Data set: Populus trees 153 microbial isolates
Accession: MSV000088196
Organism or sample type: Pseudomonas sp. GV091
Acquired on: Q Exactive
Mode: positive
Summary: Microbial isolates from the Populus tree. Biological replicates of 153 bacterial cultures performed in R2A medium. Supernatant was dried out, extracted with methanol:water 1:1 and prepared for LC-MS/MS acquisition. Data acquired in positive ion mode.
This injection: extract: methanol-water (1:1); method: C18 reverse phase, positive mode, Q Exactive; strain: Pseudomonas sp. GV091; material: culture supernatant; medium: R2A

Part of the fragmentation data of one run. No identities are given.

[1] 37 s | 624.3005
strong (>30%): 454.2305
medium (5-30%): 624.3018 171.0768 357.1776 455.2333 438.1994 268.1294 187.1081 511.2534
weak (<5%): 244.1299 155.0817 381.1775 606.2892 129.1025 211.1082 143.0820 240.1351 535.2515 420.1886 127.0871 341.1467

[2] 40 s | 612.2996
strong (>30%): 286.1402 456.2095
medium (5-30%): 171.0767 268.1296 189.0872 457.2126 287.1440 343.1621
weak (<5%): 381.1779 136.0619 155.0816 396.2264

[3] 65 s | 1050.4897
strong (>30%): 921.4440 1032.4790 922.4473
medium (5-30%): 1050.4944 1033.4852 305.1615
weak (<5%): 333.1571 416.1940 786.3754 922.3615 719.3558 486.0807 775.6772

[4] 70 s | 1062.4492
strong (>30%): 1062.4503
medium (5-30%): 1045.4275 1044.4351 432.1525 118.0501
weak (<5%): 460.1486 1046.4257 416.1584 1018.4255 118.0455 985.4073 884.6261 772.0670 439.0681 343.0035 558.8160 935.6245 366.0129 375.2556 548.1978 427.9854 118.1612 211.8672 358.8489 395.6860 237.0916

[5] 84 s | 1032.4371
strong (>30%): 1032.4397
medium (5-30%): 1014.4284 1015.4179 416.1575 444.1541
weak (<5%): 955.3937 1016.4162 988.4100 933.4088 972.4238 399.1308 1014.5237 398.1471 417.1626 365.8144 629.9405 633.1519 487.4947 481.4904 303.0385 143.9191 145.0839

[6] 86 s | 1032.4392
strong (>30%): 1032.4398
medium (5-30%): 1014.4291 1015.4174 416.1572
weak (<5%): 444.1513 1016.4196 955.3966 972.4164 399.1308 988.4089 938.3682 933.4019 989.4086 997.4075 398.1472 956.4047 937.3850 970.3997 444.2030 1027.0421 427.1266 851.4521 366.9489 351.1817 567.1044 262.8717 240.8224 385.9049 445.1595 785.2349 276.3100 120.8618

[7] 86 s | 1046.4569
strong (>30%): 1046.4556
medium (5-30%): 1028.4453 1029.4349 416.1574 444.1524
weak (<5%): 1030.4261 969.4041 947.4221 1002.4315 986.4332 398.1470 399.1309 888.3885 687.2750 952.3849 898.3730 616.2393 1011.4281 426.1415 417.1606 948.4231 744.2969 916.3834 970.4166 445.1555 775.6115 951.3940 568.1852 686.7645 245.9879 218.0851 192.8878

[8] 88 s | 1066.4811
strong (>30%): 936.4628 937.4654 1047.4968 921.4445 1048.4913
medium (5-30%): 935.4598 922.4460 305.1614 938.4673 1049.4873 333.1560
weak (<5%): 104.0512 334.1589 801.3964 1046.4602 918.4456 306.1648 104.0472 417.1982

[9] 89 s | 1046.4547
strong (>30%): 1046.4554
medium (5-30%): 1028.4452 1029.4342 416.1571 444.1521
weak (<5%): 1030.4326 969.4081 399.1302 1002.4290 947.4225 986.4328 398.1464 417.1604 616.2366 951.3973 970.4100 916.3826 1011.4224 426.1418 1010.4335 952.3829 888.3870 984.4181 744.2938 845.3450 427.1236 1003.4346 985.4070 987.4314 462.1614 687.2748

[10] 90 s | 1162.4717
strong (>30%): 935.4596 1064.5024 1046.4922
medium (5-30%): 936.4639 1065.5067 1047.4705 103.9398
weak (<5%): 333.1548 1064.3867 103.9360

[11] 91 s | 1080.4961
strong (>30%): 935.4597 1062.4866 1080.4971
medium (5-30%): 936.4625 1063.4900 103.9392 305.1614
weak (<5%): 333.1562 951.4553 917.4486 800.3902 971.4581 118.0536 120.0547 432.1885 460.1836 1044.4746

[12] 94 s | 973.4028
strong (>30%): 973.4024
medium (5-30%): 343.1044 371.0992 955.3901 896.3557
weak (<5%): 929.3760 913.3805 344.1081 956.3948 671.2429 389.1097 543.1829 897.3619 372.1030 815.3338 843.3271 772.2922 614.2226 914.3829 586.2295 937.3824 878.3458 230.0567

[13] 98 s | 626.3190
strong (>30%): 286.1404 456.2098
medium (5-30%): 171.0768 189.0874 268.1299 457.2130 287.1441 410.2405
weak (<5%): 343.1620 381.1781 155.0817 183.0768 131.0818

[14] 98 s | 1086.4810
strong (>30%): 1086.4841 957.4423 1068.4767 1069.4822
medium (5-30%): 958.4420 935.4578 939.4248 712.3257 1050.4628 1046.4520 694.3123 1064.4933
weak (<5%): 561.0557 680.6458 936.4654 248.9411 860.0736 551.8198 1051.7159 451.4062 376.0809 229.2020 109.0471

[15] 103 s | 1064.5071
strong (>30%): 935.4592 1046.4921
medium (5-30%): 1064.5162 936.4622 1047.5018 305.1612 103.9397
weak (<5%): 333.1570 800.3885 917.4455 103.9359 417.1414 462.1976

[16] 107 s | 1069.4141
strong (>30%): 1051.4106 1052.4160
medium (5-30%): 969.4080 991.3876 970.4028 1069.4255 1007.3701 1047.4371 1033.3979
weak (<5%): 906.4300 775.5595 766.3417 673.4865 783.2754 113.0164 142.8889

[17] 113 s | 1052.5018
strong (>30%): 1052.4863
medium (5-30%): 690.3427 136.0759 560.2667 542.2564 421.1717 790.4050 283.1398 1034.4709 388.1817 660.3290 450.1977 441.9936 675.6594 152.0577 295.3205 435.6652 524.2453 346.1414 121.0371 523.5352 335.7670 263.1040 398.3566 187.9169
weak (<5%): 281.0333

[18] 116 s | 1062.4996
strong (>30%): 1062.4984 736.3773
medium (5-30%): 1045.4689 1001.4681 1046.4713 834.3738 417.1421 739.3637 851.3985 118.0508 171.0766 737.3763 958.4576 118.0547 555.8429
weak (<5%): 617.1630 623.2892 965.9413 862.6005 200.7916 211.1431 108.9693 141.8158 173.2070 207.9460 335.3913 109.9556 224.2291

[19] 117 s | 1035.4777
strong (>30%): 1035.4768
medium (5-30%): 1017.4656 405.1776 433.1727
weak (<5%): 1018.4667 115.0529 905.3983 605.2585 115.0483 834.3618 877.4058 387.1680 991.4503 404.1945 733.3178 958.4297 806.3731 999.4581 113.0514 676.2969 887.3870 973.4348 906.4066 975.4568 648.3033 434.1764 405.2033 878.4092 606.2600 364.1524 935.4632 802.4226 587.2515 925.7472 415.1627 450.1994

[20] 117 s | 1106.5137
strong (>30%): 1106.5131
medium (5-30%): 476.2149 1088.5000 504.2094
weak (<5%): 122.9460 976.4362 676.2955 122.9412 905.3958 123.0569 1089.5073 888.5234 621.6294 948.4432 660.0525 326.1830 242.8892 157.9791 304.3253 123.0533

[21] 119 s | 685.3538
strong (>30%): 529.2625 302.1716
medium (5-30%): 359.1931 530.2656 171.0767 511.2515 483.2571 228.0983 398.1678
weak (<5%): 303.1749 341.1826 341.1469 356.1936 285.1197 143.0817 416.1784 416.2152 426.1990 129.1024

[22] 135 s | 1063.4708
strong (>30%): 1001.4695 1002.4727 1063.4696
medium (5-30%): 371.1721 399.1669 983.4583 871.3954
weak (<5%): 1045.4602 571.2524 843.4038 800.3587 1046.4628 433.1735

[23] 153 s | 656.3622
strong (>30%): 302.1715 656.3632 242.1139 327.2033
medium (5-30%): 543.2781 355.1981 171.0767 284.1610 303.1750 227.1393 373.2087
weak (<5%): 487.2519 544.2828 199.1444 143.0816 525.2681 214.1191 129.1023 356.2022 189.1234 355.1619 328.2066 638.3539

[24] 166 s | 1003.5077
strong (>30%): 529.2621 327.2032 511.2520 628.3316 299.2086 271.1411 501.2679 610.3209 898.4634 370.2114 782.3690 398.1675 342.2141 228.1349 426.2718 583.3092
medium (5-30%): 580.3099 470.2242 600.3362 394.1734 667.3413 412.1834 481.2406 597.3374 764.3615 214.1193 781.3864 483.2561 398.2769 416.1786 685.3519 523.2883 754.3730 484.2407 475.2517 493.2409

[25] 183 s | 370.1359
strong (>30%): 288.1631 206.1905
medium (5-30%): 370.1356 289.1663
weak (<5%): 207.1939

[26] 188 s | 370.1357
strong (>30%): 288.1631 206.1906
medium (5-30%): 370.1357 289.1664
weak (<5%): 207.1940

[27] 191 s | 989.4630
strong (>30%): 327.2034 457.2122 242.1140 355.1978 572.2395 337.1879 183.1495 601.2664 393.2141 410.2405 716.2932 365.2184 468.2275 486.2397 698.2828 211.1444 362.1021 514.2332 583.2561
medium (5-30%): 829.3759 423.2613 224.1035 447.1912 268.1658 452.2143 811.3641 567.2417 228.1713 342.1854 309.1922 395.2660 526.2316 670.2863 470.2248 458.2435 440.2336

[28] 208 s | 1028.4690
strong (>30%): 675.2738 774.3423 657.2644 427.1581 528.2048 756.3312 120.0809 445.1683 249.1241 409.1469 346.1399 693.2852 792.3544
medium (5-30%): 510.1942 546.2163 237.1238 348.1929 775.3469 364.1503 330.1415 388.1464 312.1308 589.2640 370.1368 219.1496 399.1658 729.3199 361.1357 921.4086 331.1251 352.1261 630.2541 345.1566 221.1288 582.2514 490.1943

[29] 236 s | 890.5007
strong (>30%): 312.1609 230.1884
medium (5-30%): 208.2064 313.1642
weak (<5%): 290.1790 231.1917

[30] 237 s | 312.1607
strong (>30%): 208.2064 230.1884
medium (5-30%): 209.2098 156.0772 156.0117
weak (<5%): 231.1919 312.1613 157.0153 246.1074 157.0804 245.1038 108.0447

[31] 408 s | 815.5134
strong (>30%): 284.2226 482.2870 256.2276
medium (5-30%): 399.2498 595.3711 500.2981 483.2909 312.1558 456.2711 472.3035 189.0874 285.2264 330.1663 217.0821 596.3721
weak (<5%): 454.2917 203.1391 215.1395 284.1609 266.2110 199.0714 400.2542 123.0807 302.1714 286.1396

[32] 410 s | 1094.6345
strong (>30%): 1094.6334
medium (5-30%): 696.3934 1077.6091
weak (<5%): 966.5769 1050.6006 1078.6064 920.5613 814.2595 904.6689 566.2559 968.6497 721.7269 308.9341 520.5539 288.8096 323.7849

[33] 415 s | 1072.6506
strong (>30%): 595.3715 482.2874 284.2226 500.2979
medium (5-30%): 399.2501 613.3827 596.3744 147.0767 256.2272 456.2708 472.3022 483.2895 726.4647 312.1551 189.0875 567.3749 260.1607 460.2753 302.1708 585.3846 399.1888 569.3577
weak (<5%): 482.2545 296.1972 443.2514 501.2992 614.3828 245.2392 330.1671 324.1257 217.0829 432.9058 123.0805 427.8518 419.8851 142.0147

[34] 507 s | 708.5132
strong (>30%): 551.3293 607.3923 495.2666
medium (5-30%): 552.3326 608.3955 663.4556 496.2706
weak (<5%): 664.4573 439.2030 123.0805 123.0418 111.0807

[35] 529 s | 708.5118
strong (>30%): 551.3292 607.3920 495.2665
medium (5-30%): 552.3328 608.3958 663.4555 496.2709 664.4575 439.2034
weak (<5%): 123.0805 607.4415
